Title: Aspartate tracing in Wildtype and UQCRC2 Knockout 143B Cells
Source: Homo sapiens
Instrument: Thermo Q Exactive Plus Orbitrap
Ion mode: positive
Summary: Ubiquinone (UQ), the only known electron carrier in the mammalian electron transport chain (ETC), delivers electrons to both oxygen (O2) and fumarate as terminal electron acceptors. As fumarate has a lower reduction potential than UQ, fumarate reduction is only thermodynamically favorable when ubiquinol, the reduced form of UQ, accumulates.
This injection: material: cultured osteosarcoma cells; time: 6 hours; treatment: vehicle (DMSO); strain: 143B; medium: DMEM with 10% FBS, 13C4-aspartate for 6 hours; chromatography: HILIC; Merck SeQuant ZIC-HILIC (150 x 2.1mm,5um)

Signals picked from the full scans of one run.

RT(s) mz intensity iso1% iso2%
278 207.138 3.3e4 - -
279 198.087 2.8e5 - -
279 220.083 1.3e5 - -
279 400.243 8.1e4 - -
279 98.024 6.9e4 - -
279 136.048 6.8e4 - -
279 212.080 6.6e4 - -
279 407.166 5.1e4 - -
279 248.185 4.5e4 - -
279 121.101 4.4e4 - -
279 206.190 4.2e4 - -
280 453.187 2.1e5 - -
280 241.154 1.6e5 - -
280 227.138 7.0e4 - -
280 171.157 6.9e4 - -
280 157.988 6.8e4 - -
280 115.054 5.3e4 - -
280 200.143 5.0e4 - -
280 125.096 5.0e4 - -
280 124.112 4.0e4 - -
280 220.159 3.5e4 - -
280 164.070 3.5e4 - -
280 151.086 3.3e4 - -
282 115.063 1.2e5 - -
282 353.116 7.8e4 - -
282 335.278 5.8e4 - -
282 352.305 5.0e4 - -
282 227.154 4.9e4 - -
282 206.139 3.9e4 - -
283 237.087 8.2e4 - -
283 182.118 6.7e4 - -
283 274.216 5.0e4 - -
285 761.218 5.0e4 - -
285 126.055 4.8e4 - -
286 325.153 1.3e5 - -
286 137.046 7.6e4 - -
286 387.084 7.5e4 - -
286 686.200 5.4e4 - -
286 75.094 5.2e4 - -
286 304.190 4.3e4 - -
